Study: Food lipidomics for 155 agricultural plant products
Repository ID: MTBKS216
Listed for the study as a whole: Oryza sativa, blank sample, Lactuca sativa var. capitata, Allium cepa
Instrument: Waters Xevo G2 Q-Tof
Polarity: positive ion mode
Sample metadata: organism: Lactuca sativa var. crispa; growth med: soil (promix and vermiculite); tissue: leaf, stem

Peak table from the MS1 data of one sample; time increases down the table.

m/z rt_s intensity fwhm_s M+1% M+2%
629.457 151 7.7e2 10 - -
829.498 151 6.8e2 4 - -
171.148 151 4.4e2 10 - -
303.289 151 4.0e2 6 - -
118.088 151 3.0e2 25 - -
815.519 152 5.8e2 11 - -
149.021 152 3.7e2 9 - -
659.487 152 2.9e2 13 - -
774.492 153 1.0e3 4 - -
728.494 153 5.9e2 4 - -
758.462 153 5.2e2 6 - -
643.474 153 4.2e2 19 - -
167.107 154 8.0e2 10 - -
752.474 154 7.3e2 8 - -
582.412 154 6.6e2 8 - -
792.511 154 4.4e2 8 - -
790.515 154 3.2e2 9 - -
798.466 155 1.0e3 6 - -
415.301 155 8.7e2 6 - -
582.398 155 5.9e2 9 - -
830.505 155 4.9e2 6 - -
630.462 155 4.8e2 15 - -
803.523 155 3.4e2 8 - -
1077.885 156 1.6e3 7 - -
581.399 156 5.8e2 12 - -
714.483 158 3.4e2 14 - -
690.491 158 3.2e2 6 - -
149.027 159 4.8e2 6 - -
155.112 159 3.3e2 8 - -
149.931 160 7.6e2 27 - -
181.124 162 1.6e3 9 - -
509.358 162 1.3e3 5 - -
301.217 162 8.4e2 6 - -
773.520 162 5.3e2 4 - -
601.191 162 4.8e2 3 - -
968.613 162 4.0e2 9 - -
679.455 162 3.0e2 6 - -
209.152 162 2.9e2 5 - -
375.261 162 2.8e2 5 - -
221.154 163 1.5e3 5 - -
968.585 163 6.3e2 7 - -
147.934 163 6.0e2 23 - -
173.133 163 5.5e2 3 - -
349.278 163 5.4e2 4 - -
771.481 163 5.2e2 8 - -
605.426 163 3.4e2 5 - -
970.620 163 8.3e2 7 96 -
629.445 163 8.2e2 3 63 -
170.127 163 5.0e2 6 - -
175.148 163 4.9e2 5 - -
365.250 163 2.9e2 5 - -
118.086 164 3.5e2 9 - -
712.483 165 4.1e2 14 - -
508.410 165 3.7e2 7 - -
391.274 165 3.2e2 7 - -
328.319 166 9.8e2 10 - -
714.518 166 4.2e2 6 - -
611.458 166 3.3e2 8 - -
207.162 166 3.1e2 11 - -
784.492 166 2.8e2 5 - -
712.508 167 4.0e2 7 - -
831.567 169 4.7e2 5 - -
184.071 170 5.6e2 8 - -
169.129 170 5.0e2 4 - -
830.530 170 4.8e2 8 - -
149.020 170 3.8e2 9 - -
568.418 171 8.3e2 4 - -
311.233 171 8.3e2 6 - -
788.513 171 8.1e2 3 - -
420.783 171 6.1e2 6 - -
830.560 171 4.6e2 10 - -
850.567 171 4.0e2 2 - -
429.087 171 9.8e2 4 45 30
441.792 171 8.2e2 7 65 -
184.076 171 5.3e2 6 - -
602.336 171 4.8e2 6 - -
747.493 171 4.7e2 6 - -
601.307 171 4.4e2 10 - -
454.307 171 3.0e2 6 - -
448.093 172 6.3e2 4 - -
823.563 172 5.0e2 12 - -
520.342 172 4.8e2 13 - -
209.150 172 3.5e2 5 - -
447.106 173 7.9e2 6 - -
509.368 173 4.0e2 3 - -
299.204 173 3.7e2 7 - -
970.610 174 1.4e3 7 45 22
822.583 174 1.3e3 9 - -
412.774 174 1.2e3 6 42 -
170.127 174 6.8e2 11 - -
432.788 174 5.5e2 8 - -
851.590 174 4.3e2 7 - -
433.300 174 4.3e2 7 - -
754.472 174 2.9e2 9 - -
420.772 175 1.2e3 5 - -
350.266 175 5.1e2 6 - -
819.583 175 4.5e2 9 - -
975.585 175 2.8e2 6 - -
690.497 176 5.0e2 8 - -
660.483 176 3.6e2 5 - -
697.473 176 3.6e2 5 - -
845.475 176 3.5e2 4 - -
819.561 177 8.6e2 7 65 -
794.537 177 7.5e2 7 - -
303.235 177 6.7e2 3 - -
815.543 177 3.4e2 8 - -
715.506 177 3.1e2 11 - -
691.510 177 2.9e2 5 - -
359.314 177 1.5e3 3 - -
188.956 177 8.3e2 6 - -
341.301 177 7.6e2 5 - -
795.519 177 6.5e2 4 - -
566.398 177 6.3e2 3 - -
822.550 177 6.3e2 4 - -
279.157 177 3.2e2 7 - -
223.062 178 1.6e3 4 - -
796.538 178 9.8e2 9 65 22
866.570 178 5.6e2 3 - -
831.495 178 5.4e2 3 - -
379.261 178 3.6e2 7 - -
627.461 179 1.3e3 5 34 -
630.463 179 7.1e2 8 - -
631.196 179 6.4e2 3 - -
902.620 179 5.8e2 4 - -
852.595 179 4.4e2 4 - -
1009.656 179 4.1e2 3 56 -
780.511 179 3.1e2 4 - -
585.436 179 1.2e3 4 - -
714.509 179 7.2e2 13 - -
811.485 179 6.9e2 3 - -
397.322 179 4.6e2 4 - -
342.343 179 3.8e2 12 - -
324.331 180 3.5e2 4 - -
798.570 180 3.5e2 4 - -
629.458 180 9.5e2 15 - -
149.932 180 7.5e2 4 - -
812.503 180 5.2e2 3 - -
144.982 180 3.0e2 4 - -
439.359 181 5.8e2 4 - -
350.257 181 4.2e2 8 - -
840.512 181 3.4e2 11 - -
441.798 182 1.4e3 8 - -
604.439 182 8.5e2 5 - -
434.304 182 6.5e2 9 - -
643.470 182 3.8e2 6 - -
171.152 182 3.7e2 12 - -
712.497 182 3.7e2 9 - -
777.501 183 7.8e2 10 72 -
184.073 183 7.6e2 17 - -
420.770 183 7.2e2 5 - -
491.351 183 7.0e2 8 - -
617.417 183 6.6e2 8 19 -
449.345 183 4.6e2 3 - -
351.263 184 1.1e3 7 - -
343.273 184 8.3e2 6 - -
413.272 184 6.4e2 7 - -
221.153 184 5.7e2 9 - -
170.123 184 5.7e2 7 - -
842.543 184 5.0e2 11 - -
828.575 184 3.3e2 7 - -
414.283 186 9.2e2 7 - -
393.299 186 5.5e2 7 - -
411.784 186 5.3e2 8 - -
630.477 186 4.9e2 12 - -
690.498 186 4.6e2 8 - -
209.079 188 1.5e3 7 - -
790.531 188 1.2e3 7 - -
830.512 188 7.7e2 7 - -
815.541 188 6.6e2 13 - -
799.586 188 5.7e2 6 - -
261.149 188 5.2e2 8 - -
449.335 188 4.8e2 8 - -
259.191 188 3.2e2 9 - -
791.523 189 1.2e3 5 35 -
569.424 189 6.6e2 8 - -
404.272 189 5.2e2 8 - -
753.508 189 4.1e2 9 - -
799.545 190 6.4e2 11 - -
170.130 190 4.8e2 28 - -
565.408 190 1.5e3 6 - -
613.477 190 7.1e2 9 - -
884.603 190 5.0e2 18 - -
736.513 190 4.5e2 10 - -
825.572 190 3.8e2 8 - -
338.264 191 9.7e2 4 - -
816.546 191 7.2e2 9 - -
414.289 191 6.5e2 5 - -
828.539 191 4.6e2 6 - -
815.576 191 4.4e2 7 - -
333.251 191 4.1e2 8 - -
611.476 191 3.8e2 3 - -
757.521 191 3.0e2 10 - -
800.558 192 1.6e3 7 - -
333.263 192 9.4e2 4 55 -
393.278 192 7.7e2 16 - -
782.536 192 6.8e2 11 - -
408.764 192 6.7e2 9 - -
334.270 192 4.5e2 9 - -
792.557 192 3.5e2 8 - -
778.510 192 3.4e2 10 - -
842.572 193 1.3e3 6 62 -
142.025 193 7.2e2 9 - -
441.795 193 6.1e2 10 - -
847.597 194 1.5e3 5 - -
331.268 194 1.2e3 8 44 -
782.501 194 1.0e3 8 - -
595.480 194 6.6e2 6 - -
181.121 196 7.6e2 4 - -
442.797 196 5.5e2 6 - -
846.571 196 3.6e2 13 - -
834.535 197 1.5e3 11 - -
712.496 197 9.0e2 8 - -
853.611 197 6.2e2 7 - -
435.301 197 4.7e2 9 - -
716.521 197 4.6e2 14 - -
721.499 197 4.0e2 7 - -
435.810 197 3.4e2 8 - -
777.582 197 3.1e2 4 - -
323.329 198 1.0e3 8 - -
600.425 198 8.2e2 12 - -
774.585 198 4.3e2 8 - -
817.551 198 3.7e2 11 - -
149.026 199 1.1e3 20 - -
597.416 199 1.1e3 5 - -
583.424 199 9.6e2 6 - -
790.551 199 9.1e2 15 - -
584.204 199 7.0e2 4 - -
715.503 199 4.6e2 14 - -
768.505 199 3.5e2 4 - -
409.376 200 9.5e2 5 - -
758.566 200 4.0e2 20 - -
775.516 200 3.4e2 9 - -
772.552 201 1.3e3 11 - -
750.501 201 9.1e2 9 71 -
841.543 201 8.8e2 6 - -
545.453 201 7.5e2 6 - -
816.550 201 6.8e2 8 - -
405.270 201 6.5e2 10 - -
334.774 201 5.7e2 10 - -
171.147 201 5.4e2 14 - -
188.954 201 5.1e2 12 - -
807.533 201 3.3e2 6 - -
772.537 202 9.9e2 6 - -
190.959 202 7.4e2 22 - -
188.959 202 7.2e2 15 - -
170.126 202 6.4e2 17 - -
822.553 202 4.8e2 23 - -
710.474 202 4.3e2 11 - -
817.529 202 4.1e2 10 - -
413.286 202 3.8e2 11 - -
823.581 203 1.6e3 9 - -
952.611 203 1.5e3 8 - -
798.567 203 9.8e2 13 - -
714.514 203 7.1e2 19 - -
243.214 203 3.2e2 15 - -
419.321 205 1.2e3 10 - -
149.933 205 7.5e2 58 - -
566.401 205 6.2e2 10 - -
442.801 205 5.2e2 8 - -
193.157 207 1.6e3 9 - -
135.118 207 1.4e3 11 - -
333.257 208 1.3e3 5 - -
337.272 208 1.2e3 7 - -
147.116 208 7.7e2 5 - -
431.313 208 5.6e2 13 - -
123.118 208 4.0e2 9 - -
241.199 208 3.5e2 7 - -
628.472 210 7.8e2 8 - -
587.424 210 4.3e2 12 - -
832.558 212 8.7e2 18 - -
147.932 215 8.3e2 30 - -
492.422 215 4.4e2 16 - -
188.957 217 6.2e2 34 - -
791.538 219 9.8e2 11 - -
1462.966 223 1.2e3 11 134 -
1462.010 223 6.9e2 22 - -
1474.961 225 1.3e3 11 - -
807.537 225 8.2e2 24 - -
1530.079 227 1.4e3 19 - -
1512.052 230 1.4e3 9 - -
1460.002 230 1.4e3 9 - -
1487.064 230 8.9e2 18 - -
687.481 230 4.9e2 8 - -
772.566 230 4.1e2 22 - -
1501.034 232 1.5e3 13 73 -
1453.989 232 9.4e2 15 - -
849.572 232 7.4e2 28 - -
686.472 234 6.5e2 15 - -
1417.024 236 1.0e3 9 - -
1529.048 238 8.2e2 9 - -
1520.068 240 1.1e3 13 44 -
572.522 243 1.4e3 13 - -
814.578 245 3.4e2 15 - -
903.546 247 8.9e2 11 - -
426.299 247 7.1e2 10 - -
1457.055 247 5.3e2 17 - -
601.517 249 1.6e3 24 - -
792.562 249 1.3e3 17 - -
1528.123 249 1.2e3 13 - -
851.594 249 1.2e3 9 - -
910.662 249 5.5e2 12 - -
1460.058 249 4.3e2 11 - -
764.524 249 3.6e2 11 - -
763.575 251 1.4e3 7 - -
184.074 251 1.2e3 15 - -
680.509 251 1.1e3 11 - -
963.632 251 8.9e2 13 - -
620.534 253 1.2e3 7 - -
1566.163 253 5.0e2 19 - -
888.636 258 1.6e3 8 - -
824.598 258 1.4e3 13 - -
689.515 258 1.3e3 8 - -
785.426 258 1.1e3 13 - -
924.526 260 1.1e3 15 - -
806.556 260 9.1e2 11 - -
149.021 260 5.8e2 11 - -
814.614 262 1.0e3 17 - -
788.569 262 8.1e2 13 - -
147.931 262 7.0e2 98 - -
923.533 262 6.1e2 17 - -
760.204 262 5.7e2 15 - -
826.607 264 1.5e3 15 - -
903.565 264 1.1e3 14 - -
1527.164 264 9.6e2 9 - -
815.575 264 5.4e2 14 - -
912.673 266 5.2e2 19 - -
567.425 266 4.1e2 17 - -
601.519 268 1.7e3 12 - -
966.583 268 5.9e2 15 - -
839.574 268 4.0e2 8 - -
922.490 270 1.5e3 11 70 -
868.644 270 1.4e3 14 - -
704.513 272 8.7e2 14 - -
149.024 272 7.6e2 6 - -
894.650 272 3.5e2 16 - -
337.273 274 1.4e3 9 - -
457.845 274 1.2e3 8 - -
190.957 274 4.7e2 40 - -
576.501 274 3.5e2 11 - -
814.562 276 7.6e2 19 - -
748.585 276 5.0e2 22 - -
938.718 277 1.1e3 6 - -
815.553 277 3.2e2 14 - -
279.160 277 2.8e2 7 - -
1572.170 279 1.0e3 8 - -
447.380 279 7.5e2 12 - -
786.362 279 3.9e2 12 - -
779.558 281 1.4e3 4 - -
890.510 281 1.2e3 4 - -
717.508 281 4.8e2 29 - -
577.517 281 3.0e2 9 - -
688.481 282 4.9e2 24 - -
597.461 283 3.1e2 5 - -
905.567 285 9.2e2 11 - -
816.551 285 8.8e2 13 - -
935.725 285 8.5e2 8 - -
715.508 285 5.0e2 22 - -
691.501 285 4.0e2 24 - -
446.372 286 1.0e3 15 - -
805.565 286 6.7e2 12 - -
771.579 286 6.3e2 11 - -
796.591 288 9.0e2 13 - -
949.608 288 6.3e2 9 - -
631.566 288 5.9e2 9 - -
678.558 288 4.5e2 9 - -
743.551 288 4.4e2 9 - -
840.641 288 4.3e2 12 - -
845.682 288 3.4e2 11 - -
964.572 288 3.0e2 12 - -
410.388 290 1.2e3 6 - -
990.733 290 7.0e2 12 - -
550.419 292 8.0e2 6 - -
190.958 292 6.6e2 12 - -
760.474 292 3.0e2 12 - -
392.284 292 2.8e2 31 - -
452.357 294 1.1e3 6 - -
869.556 295 1.6e3 8 - -
800.608 295 1.1e3 14 - -
746.574 295 5.4e2 7 - -
601.500 295 3.4e2 12 - -
571.455 295 2.9e2 6 - -
903.575 297 1.6e3 12 - -
584.525 297 1.4e3 7 - -
904.564 297 1.2e3 10 - -
839.650 297 1.0e3 15 - -
147.933 297 7.8e2 28 - -
448.840 297 7.4e2 8 - -
826.656 297 4.9e2 14 - -
747.587 297 3.8e2 10 - -
640.590 298 8.9e2 4 - -
568.434 298 8.2e2 10 - -
567.423 298 3.7e2 19 - -
378.325 298 3.4e2 8 - -
843.612 298 8.4e2 19 - -
169.132 298 2.9e2 20 - -
661.554 299 6.0e2 14 56 -
535.464 299 1.1e3 6 - -
534.451 299 5.9e2 8 - -
171.150 299 3.6e2 10 - -
660.563 300 9.6e2 7 - -
